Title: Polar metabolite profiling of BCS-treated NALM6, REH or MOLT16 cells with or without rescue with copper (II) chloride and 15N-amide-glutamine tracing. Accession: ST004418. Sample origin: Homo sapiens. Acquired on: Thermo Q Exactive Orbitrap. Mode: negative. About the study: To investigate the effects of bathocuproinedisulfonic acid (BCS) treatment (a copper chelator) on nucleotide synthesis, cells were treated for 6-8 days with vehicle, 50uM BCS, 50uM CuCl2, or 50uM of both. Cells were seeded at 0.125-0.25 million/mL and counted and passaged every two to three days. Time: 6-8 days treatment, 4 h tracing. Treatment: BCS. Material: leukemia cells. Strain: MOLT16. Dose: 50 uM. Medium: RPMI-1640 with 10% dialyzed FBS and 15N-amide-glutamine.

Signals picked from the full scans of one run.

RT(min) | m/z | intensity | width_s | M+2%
2.55 | 182.988 | 9.2e5 | 13 | -
2.55 | 383.977 | 2.9e5 | 11 | -
2.55 | 290.991 | 2.2e5 | 13 | -
2.55 | 353.100 | 2.1e5 | 44 | -
2.55 | 826.562 | 2.1e5 | 7 | -
2.55 | 347.019 | 1.8e5 | 40 | -
2.57 | 135.018 | 8.6e5 | 4 | -
2.57 | 591.159 | 4.5e5 | 19 | 6
2.57 | 167.084 | 3.6e5 | 21 | -
2.57 | 235.073 | 1.9e5 | 21 | -
2.57 | 149.001 | 1.7e5 | 6 | -
2.57 | 183.996 | 1.5e5 | 7 | -
2.60 | 177.032 | 3.9e5 | 44 | -
2.60 | 382.985 | 3.8e5 | 13 | -
2.60 | 149.994 | 1.8e5 | 6 | -
2.60 | 419.004 | 1.6e5 | 46 | -
2.60 | 305.079 | 1.4e5 | 13 | -
2.60 | 100.986 | 1.4e5 | 6 | -
2.62 | 91.022 | 5.5e5 | 45 | -
2.62 | 179.001 | 2.4e5 | 16 | -
2.62 | 806.593 | 1.8e5 | 37 | -
2.62 | 205.063 | 1.8e5 | 41 | -
2.64 | 192.068 | 3.5e5 | 18 | -
2.64 | 210.024 | 2.4e5 | 16 | -
2.67 | 277.083 | 4.6e5 | 43 | -
2.67 | 795.559 | 2.9e5 | 18 | -
2.67 | 101.061 | 2.9e5 | 37 | -
2.67 | 135.068 | 2.2e5 | 12 | -
2.67 | 168.014 | 2.0e5 | 13 | -
2.67 | 260.531 | 1.9e5 | 10 | -
2.67 | 204.079 | 1.8e5 | 28 | -
2.69 | 126.013 | 9.9e5 | 15 | -
2.69 | 365.065 | 4.7e5 | 29 | -
2.69 | 178.985 | 2.5e5 | 12 | -
2.69 | 321.074 | 1.5e5 | 21 | -
2.69 | 349.068 | 1.4e5 | 19 | -
2.72 | 247.073 | 2.2e6 | 22 | -
2.72 | 128.010 | 3.7e5 | 13 | -
2.72 | 776.560 | 2.1e5 | 31 | -
2.72 | 366.057 | 1.6e5 | 16 | -
2.72 | 136.042 | 1.6e5 | 29 | -
2.72 | 570.041 | 1.5e5 | 27 | -
2.72 | 100.986 | 1.4e5 | 9 | -
2.72 | 126.907 | 1.4e5 | 15 | -
2.74 | 261.938 | 9.3e5 | 15 | -
2.74 | 413.943 | 2.4e5 | 21 | -
2.74 | 151.007 | 2.3e5 | 31 | -
2.74 | 503.983 | 2.0e5 | 32 | -
2.74 | 210.042 | 1.6e5 | 16 | -
2.77 | 224.979 | 3.9e5 | 51 | -
2.77 | 257.982 | 3.1e5 | 4 | -
2.77 | 135.067 | 2.5e5 | 26 | -
2.77 | 156.014 | 2.2e5 | 57 | -
2.77 | 149.995 | 1.6e5 | 6 | -
2.77 | 206.058 | 1.5e5 | 21 | -
2.77 | 764.525 | 1.5e5 | 13 | -
2.79 | 259.533 | 1.8e6 | 30 | -
2.79 | 219.078 | 1.5e6 | 23 | -
2.79 | 522.084 | 6.7e5 | 27 | -
2.79 | 310.003 | 5.0e5 | 21 | -
2.79 | 260.029 | 4.8e5 | 29 | -
2.79 | 179.002 | 2.9e5 | 9 | -
2.79 | 338.100 | 2.7e5 | 41 | -
2.79 | 105.020 | 2.5e5 | 40 | -
2.79 | 149.001 | 2.4e5 | 9 | -
2.79 | 476.078 | 2.2e5 | 18 | -
2.79 | 135.041 | 1.6e5 | 19 | -
2.79 | 423.061 | 1.5e5 | 18 | -
2.81 | 248.076 | 2.4e5 | 21 | -
2.81 | 135.069 | 1.7e5 | 13 | -
2.81 | 143.073 | 1.7e5 | 50 | -
2.81 | 191.048 | 1.7e5 | 21 | -
2.84 | 170.010 | 4.2e5 | 16 | -
2.84 | 448.966 | 4.0e5 | 43 | -
2.84 | 84.009 | 3.7e5 | 28 | -
2.84 | 204.052 | 2.5e5 | 18 | -
2.84 | 249.089 | 1.9e5 | 29 | -
2.84 | 523.087 | 1.9e5 | 25 | -
2.84 | 165.998 | 1.9e5 | 32 | -
2.84 | 211.073 | 1.7e5 | 13 | -
2.84 | 483.024 | 1.5e5 | 44 | -
2.84 | 178.930 | 1.5e5 | 19 | -
2.84 | 266.115 | 1.4e5 | 28 | -
2.84 | 254.699 | 1.4e5 | 18 | -
2.86 | 147.022 | 1.8e6 | 64 | -
2.86 | 764.565 | 2.1e5 | 25 | -
2.86 | 181.016 | 2.0e5 | 34 | -
2.86 | 96.999 | 1.5e5 | 7 | -
2.89 | 150.991 | 1.2e6 | 86 | -
2.89 | 144.032 | 7.2e5 | 23 | -
2.89 | 519.070 | 3.6e5 | 29 | -
2.91 | 552.094 | 9.9e5 | 35 | -
2.91 | 181.063 | 6.0e5 | 29 | -
2.91 | 122.997 | 3.3e5 | 47 | -
2.91 | 263.068 | 2.3e5 | 27 | -
2.91 | 166.986 | 1.9e5 | 51 | -
2.91 | 205.161 | 1.8e5 | 12 | -
2.91 | 151.041 | 1.6e5 | 10 | -
2.91 | 415.008 | 1.5e5 | 25 | -
2.91 | 463.038 | 1.4e5 | 35 | -
2.94 | 150.003 | 2.0e6 | 95 | -
2.94 | 100.041 | 1.3e6 | 12 | -
2.94 | 161.991 | 1.2e6 | 85 | -
2.94 | 407.002 | 4.7e5 | 25 | -
2.94 | 265.029 | 3.4e5 | 21 | -
2.94 | 260.035 | 3.2e5 | 4 | -
2.94 | 190.056 | 3.1e5 | 21 | -
2.94 | 98.025 | 2.9e5 | 54 | -
2.94 | 178.985 | 2.8e5 | 10 | -
2.94 | 233.156 | 2.3e5 | 11 | -
2.94 | 137.073 | 1.4e5 | 15 | -
2.94 | 135.069 | 1.4e5 | 9 | -
2.96 | 339.030 | 2.3e6 | 19 | 7
2.96 | 548.063 | 5.9e5 | 12 | -
2.96 | 353.050 | 4.5e5 | 13 | -
2.96 | 116.037 | 2.8e5 | 18 | -
2.96 | 563.020 | 2.4e5 | 23 | -
2.96 | 734.007 | 2.4e5 | 13 | -
2.96 | 113.026 | 1.5e5 | 23 | -
2.96 | 197.996 | 1.5e5 | 7 | -
2.98 | 577.090 | 4.5e5 | 19 | -
2.99 | 121.031 | 1.9e6 | 18 | -
2.99 | 366.971 | 1.2e6 | 18 | -
2.99 | 199.984 | 1.2e6 | 25 | -
2.99 | 136.055 | 1.0e6 | 19 | -
2.99 | 526.133 | 3.1e5 | 12 | -
2.99 | 198.042 | 2.4e5 | 22 | -
3.01 | 135.053 | 9.6e5 | 13 | -
3.01 | 553.098 | 3.2e5 | 35 | -
3.01 | 533.993 | 3.1e5 | 16 | -
3.01 | 299.041 | 2.4e5 | 13 | -
3.01 | 199.992 | 1.9e5 | 12 | -
3.01 | 197.978 | 1.8e5 | 15 | -
3.01 | 180.998 | 1.6e5 | 28 | -
3.01 | 176.029 | 1.5e5 | 9 | -
3.01 | 578.093 | 1.4e5 | 16 | -
3.03 | 397.948 | 1.1e6 | 24 | -
3.03 | 354.030 | 3.5e5 | 18 | -
3.04 | 135.099 | 6.5e5 | 13 | -
3.04 | 399.943 | 2.1e5 | 9 | -
3.04 | 149.994 | 1.7e5 | 7 | -
3.06 | 209.058 | 6.4e5 | 28 | -
3.06 | 149.002 | 2.1e5 | 21 | -
3.06 | 197.997 | 1.9e5 | 16 | -
3.08 | 219.042 | 3.8e5 | 21 | -
3.11 | 179.048 | 2.9e5 | 40 | -
3.11 | 110.026 | 2.6e5 | 59 | -
3.11 | 149.994 | 1.7e5 | 7 | -
3.13 | 578.073 | 1.6e5 | 13 | -
3.13 | 340.014 | 2.7e5 | 13 | -
3.13 | 293.079 | 1.9e5 | 46 | -
3.16 | 490.882 | 9.9e5 | 38 | -
3.16 | 202.037 | 2.8e5 | 15 | -
3.16 | 179.001 | 2.6e5 | 25 | -
3.16 | 564.003 | 2.2e5 | 12 | -
3.16 | 442.933 | 2.2e5 | 33 | -
3.16 | 311.089 | 1.9e5 | 22 | -
3.16 | 151.995 | 1.5e5 | 31 | -
3.18 | 223.986 | 6.9e5 | 48 | -
3.18 | 178.985 | 2.8e5 | 15 | -
3.18 | 175.053 | 1.9e5 | 26 | -
3.21 | 193.063 | 9.8e5 | 28 | -
3.21 | 491.885 | 2.1e5 | 37 | -
3.21 | 492.877 | 2.1e5 | 28 | -
3.21 | 149.995 | 2.1e5 | 6 | -
3.21 | 251.068 | 1.7e5 | 25 | -
3.21 | 182.047 | 1.4e5 | 12 | -
3.23 | 480.892 | 1.6e5 | 17 | -
3.23 | 447.975 | 9.1e5 | 49 | -
3.23 | 163.053 | 7.9e5 | 34 | -
3.23 | 392.987 | 3.2e5 | 33 | -
3.23 | 122.004 | 2.9e5 | 72 | -
3.23 | 206.094 | 2.0e5 | 16 | -
3.23 | 148.989 | 1.8e5 | 13 | -
3.23 | 458.877 | 1.6e5 | 23 | -
3.23 | 265.084 | 1.6e5 | 23 | -
3.26 | 378.990 | 1.0e6 | 20 | -
3.26 | 443.095 | 8.5e5 | 57 | -
3.26 | 441.079 | 2.6e5 | 19 | -
3.26 | 179.057 | 2.1e5 | 50 | -
3.26 | 744.556 | 1.9e5 | 10 | -
3.26 | 167.000 | 1.9e5 | 13 | -
3.26 | 213.080 | 1.6e5 | 10 | -
3.28 | 180.989 | 1.7e6 | 92 | -
3.28 | 290.980 | 1.2e6 | 27 | -
3.28 | 149.002 | 1.9e5 | 7 | -
3.28 | 257.031 | 1.6e5 | 13 | -
3.30 | 256.047 | 8.4e5 | 32 | -
3.30 | 462.901 | 3.0e5 | 32 | -
3.30 | 149.994 | 1.5e5 | 7 | -
3.33 | 117.021 | 1.3e6 | 20 | -
3.33 | 152.001 | 6.6e5 | 20 | -
3.33 | 186.006 | 5.2e5 | 17 | -
3.33 | 71.014 | 4.3e5 | 31 | -
3.33 | 135.053 | 3.7e5 | 12 | -
3.33 | 87.045 | 2.7e5 | 17 | -
3.33 | 287.998 | 2.7e5 | 22 | -
3.33 | 204.977 | 2.4e5 | 6 | -
3.33 | 140.001 | 1.9e5 | 6 | -
3.33 | 379.992 | 1.8e5 | 25 | -
3.33 | 176.029 | 1.8e5 | 15 | -
3.33 | 133.996 | 1.7e5 | 38 | -
3.33 | 177.998 | 1.7e5 | 7 | -
3.33 | 267.063 | 1.4e5 | 10 | -
3.33 | 309.074 | 1.4e5 | 9 | -
3.33 | 73.030 | 1.4e5 | 6 | -
3.35 | 512.062 | 3.2e5 | 15 | -
3.35 | 135.032 | 1.3e6 | 17 | -
3.35 | 184.953 | 2.2e5 | 6 | -
3.35 | 148.989 | 1.9e5 | 9 | -
3.35 | 410.020 | 1.5e5 | 13 | -
3.38 | 89.025 | 1.3e6 | 19 | -
3.38 | 161.011 | 7.9e5 | 15 | -
3.38 | 383.966 | 4.2e5 | 25 | -
3.38 | 209.004 | 3.3e5 | 38 | -
3.38 | 370.036 | 3.2e5 | 23 | -
3.38 | 135.017 | 2.5e5 | 19 | -
3.38 | 153.990 | 2.4e5 | 9 | -
3.38 | 106.997 | 2.3e5 | 9 | -
3.38 | 113.026 | 2.2e5 | 16 | -
3.38 | 100.986 | 1.6e5 | 34 | -
3.38 | 337.981 | 1.6e5 | 7 | -
3.38 | 178.930 | 1.6e5 | 15 | -
3.38 | 427.163 | 1.5e5 | 3 | -
3.38 | 368.975 | 1.4e5 | 25 | -
3.40 | 115.042 | 2.0e5 | 37 | -
3.40 | 153.976 | 1.9e5 | 17 | -
3.43 | 135.100 | 2.1e5 | 19 | -
3.43 | 96.960 | 1.7e5 | 17 | -
3.43 | 135.947 | 1.6e5 | 6 | -
3.44 | 286.057 | 2.1e5 | 13 | -
3.45 | 552.937 | 6.8e5 | 13 | -
3.45 | 216.934 | 5.7e5 | 35 | -
3.45 | 886.855 | 5.4e5 | 17 | -
3.45 | 94.996 | 5.3e5 | 9 | -
3.45 | 145.016 | 3.0e5 | 37 | -
3.45 | 219.176 | 3.0e5 | 23 | -
3.45 | 184.980 | 2.2e5 | 13 | -
3.45 | 186.966 | 2.1e5 | 9 | -
3.45 | 169.016 | 2.1e5 | 6 | -
3.45 | 210.042 | 1.8e5 | 10 | -
3.45 | 169.009 | 1.8e5 | 6 | -
3.45 | 269.050 | 1.8e5 | 4 | -
3.45 | 291.983 | 1.7e5 | 22 | -
3.45 | 254.032 | 1.4e5 | 4 | -
3.45 | 554.933 | 1.4e5 | 9 | -
3.47 | 147.022 | 1.8e6 | 28 | -
3.47 | 151.965 | 1.8e6 | 47 | -
3.47 | 260.923 | 9.3e5 | 26 | -
3.47 | 868.572 | 1.6e5 | 7 | -
3.50 | 396.999 | 1.3e6 | 29 | -
3.50 | 154.016 | 7.5e5 | 38 | -
3.50 | 876.865 | 4.5e5 | 16 | -
3.50 | 184.953 | 4.4e5 | 12 | -
3.50 | 427.178 | 4.3e5 | 22 | -
3.50 | 153.990 | 4.2e5 | 7 | -
3.50 | 106.997 | 4.0e5 | 7 | -
3.50 | 414.921 | 3.7e5 | 26 | -
3.50 | 124.014 | 3.3e5 | 12 | -
3.50 | 166.986 | 2.3e5 | 12 | -
3.50 | 260.029 | 2.3e5 | 4 | -
3.50 | 96.999 | 2.3e5 | 12 | -
3.50 | 584.909 | 2.0e5 | 13 | -
3.50 | 230.995 | 1.7e5 | 7 | -
3.50 | 299.042 | 1.5e5 | 6 | -
3.52 | 461.909 | 7.3e5 | 38 | -
3.52 | 426.891 | 1.8e5 | 7 | -
3.52 | 211.073 | 9.6e5 | 23 | -
3.52 | 141.021 | 6.1e5 | 29 | -
3.52 | 111.058 | 5.7e5 | 13 | -
3.52 | 220.019 | 5.5e5 | 5 | -
3.52 | 427.166 | 5.1e5 | 5 | -
3.52 | 85.030 | 4.8e5 | 33 | -
3.52 | 152.997 | 3.7e5 | 6 | -
3.52 | 371.110 | 3.4e5 | 21 | -
3.52 | 414.938 | 2.7e5 | 13 | -
3.52 | 154.971 | 2.4e5 | 10 | -
3.52 | 137.980 | 2.3e5 | 9 | -
3.52 | 258.977 | 2.3e5 | 6 | -
3.52 | 125.013 | 2.0e5 | 13 | -
3.52 | 122.046 | 1.7e5 | 12 | -
3.55 | 426.908 | 1.4e6 | 32 | -
3.55 | 165.021 | 2.7e5 | 10 | -
3.55 | 398.003 | 2.3e5 | 27 | -
3.55 | 404.930 | 2.2e5 | 20 | -
3.55 | 888.852 | 2.1e5 | 10 | -
3.55 | 153.961 | 1.9e5 | 6 | -
3.55 | 267.063 | 1.6e5 | 6 | -
3.55 | 116.037 | 1.4e5 | 6 | -
3.57 | 448.920 | 5.1e5 | 22 | -
3.57 | 426.696 | 4.0e5 | 12 | -
3.57 | 426.985 | 3.0e5 | 6 | -
3.57 | 167.990 | 1.4e6 | 49 | -
3.57 | 87.009 | 8.6e5 | 16 | -
3.57 | 426.899 | 4.9e5 | 19 | -
3.57 | 228.052 | 3.8e5 | 19 | -
3.57 | 127.978 | 3.6e5 | 16 | -
3.57 | 229.036 | 1.9e5 | 10 | -
3.57 | 245.972 | 1.7e5 | 9 | -
3.59 | 426.914 | 9.9e5 | 24 | -
3.59 | 427.910 | 2.2e5 | 16 | -
3.59 | 426.704 | 5.8e5 | 12 | -
3.59 | 322.981 | 4.5e5 | 19 | -
3.59 | 184.895 | 3.7e5 | 16 | -
3.59 | 152.940 | 3.2e5 | 16 | -
3.59 | 116.966 | 3.1e5 | 7 | -
3.59 | 339.084 | 3.1e5 | 17 | -
3.59 | 427.970 | 2.1e5 | 7 | -
3.61 | 426.962 | 9.8e5 | 19 | -
3.62 | 261.959 | 1.6e6 | 29 | -
3.62 | 73.030 | 1.5e6 | 16 | -
3.62 | 200.957 | 1.2e6 | 30 | -
3.62 | 150.987 | 1.1e6 | 35 | -
3.62 | 190.971 | 9.3e5 | 19 | -
3.62 | 153.990 | 7.7e5 | 7 | -
3.62 | 83.014 | 5.6e5 | 12 | -
3.62 | 126.991 | 5.4e5 | 9 | -
3.62 | 126.988 | 4.9e5 | 9 | -
3.62 | 152.985 | 4.8e5 | 9 | -
3.62 | 115.005 | 4.5e5 | 17 | -
3.62 | 183.042 | 4.4e5 | 17 | -
3.62 | 184.969 | 4.2e5 | 16 | -
3.62 | 140.973 | 3.7e5 | 20 | -
3.62 | 199.949 | 3.5e5 | 19 | -
3.62 | 155.016 | 2.4e5 | 15 | -
3.62 | 237.125 | 2.4e5 | 4 | -
3.62 | 380.056 | 1.5e5 | 6 | -
3.62 | 243.180 | 1.5e5 | 4 | -
3.64 | 294.961 | 1.9e6 | 45 | -
3.64 | 184.953 | 6.7e5 | 9 | -
3.64 | 844.892 | 5.6e5 | 6 | -
3.64 | 111.988 | 4.6e5 | 16 | -
3.64 | 106.737 | 4.1e5 | 20 | -
3.64 | 395.180 | 3.7e5 | 5 | -
3.64 | 84.976 | 3.5e5 | 9 | -
3.64 | 341.100 | 3.5e5 | 39 | -
3.64 | 171.963 | 3.4e5 | 13 | -
3.64 | 74.025 | 2.9e5 | 6 | -
3.64 | 140.991 | 2.8e5 | 13 | -
3.64 | 165.998 | 2.8e5 | 13 | -
3.64 | 381.981 | 2.5e5 | 17 | -
3.64 | 137.984 | 2.3e5 | 6 | -
3.64 | 402.968 | 2.3e5 | 15 | -
3.66 | 281.078 | 3.9e5 | 13 | -
3.67 | 113.962 | 8.7e5 | 26 | -
3.67 | 183.079 | 7.9e5 | 22 | -
3.67 | 384.944 | 7.9e5 | 26 | -
3.67 | 144.960 | 7.5e5 | 20 | -
3.67 | 127.005 | 4.8e5 | 13 | -
3.67 | 123.992 | 4.3e5 | 6 | -
3.67 | 230.963 | 4.0e5 | 4 | -
3.67 | 293.953 | 3.8e5 | 16 | -
3.67 | 262.962 | 2.6e5 | 16 | -
3.69 | 520.965 | 1.2e6 | 12 | 11
3.69 | 431.932 | 2.1e5 | 19 | -
3.69 | 94.996 | 1.4e6 | 14 | -
3.69 | 212.966 | 1.4e6 | 22 | -
3.69 | 153.990 | 1.4e6 | 6 | -
3.69 | 192.031 | 1.3e6 | 25 | -
3.69 | 152.984 | 9.0e5 | 14 | -
3.69 | 167.960 | 5.6e5 | 23 | -
3.69 | 127.969 | 4.6e5 | 20 | -
3.69 | 335.948 | 3.9e5 | 19 | -
3.69 | 263.972 | 2.9e5 | 4 | -
3.69 | 263.955 | 2.2e5 | 17 | -
3.72 | 430.929 | 1.3e6 | 26 | -
3.72 | 156.967 | 1.2e6 | 30 | -
3.72 | 220.019 | 5.5e5 | 6 | -
3.72 | 148.999 | 4.6e5 | 6 | -
3.72 | 427.168 | 4.4e5 | 4 | -
3.72 | 243.991 | 2.8e5 | 6 | -
3.72 | 310.978 | 2.3e5 | 5 | -
3.72 | 396.174 | 2.3e5 | 4 | -
3.74 | 258.089 | 1.8e6 | 6 | -
3.74 | 92.014 | 1.1e6 | 26 | -
3.74 | 187.961 | 7.5e5 | 26 | -
3.74 | 308.961 | 4.5e5 | 4 | -
3.74 | 153.040 | 4.2e5 | 16 | -
3.74 | 172.955 | 4.1e5 | 19 | -
3.74 | 87.996 | 3.8e5 | 6 | -
3.74 | 279.099 | 3.4e5 | 6 | -
3.76 | 106.997 | 1.6e6 | 12 | -
3.76 | 136.996 | 1.3e6 | 85 | -
3.76 | 229.955 | 1.2e6 | 33 | -
3.76 | 139.965 | 1.0e6 | 29 | -
3.76 | 120.011 | 7.4e5 | 30 | -
3.76 | 426.702 | 6.4e5 | 9 | -
3.76 | 143.968 | 6.0e5 | 20 | -
3.76 | 195.005 | 5.4e5 | 26 | -
3.76 | 258.016 | 4.6e5 | 3 | -
3.76 | 576.769 | 3.9e5 | 6 | -
3.78 | 233.987 | 2.1e5 | 9 | -
3.79 | 277.991 | 9.1e5 | 10 | -
3.79 | 231.955 | 6.1e5 | 9 | -
3.79 | 277.984 | 5.2e5 | 6 | -
3.81 | 293.969 | 1.6e6 | 32 | -
3.81 | 247.978 | 3.2e5 | 6 | -
3.81 | 394.759 | 1.9e6 | 10 | -
3.81 | 152.940 | 6.8e5 | 16 | -
3.81 | 306.844 | 6.5e5 | 6 | -
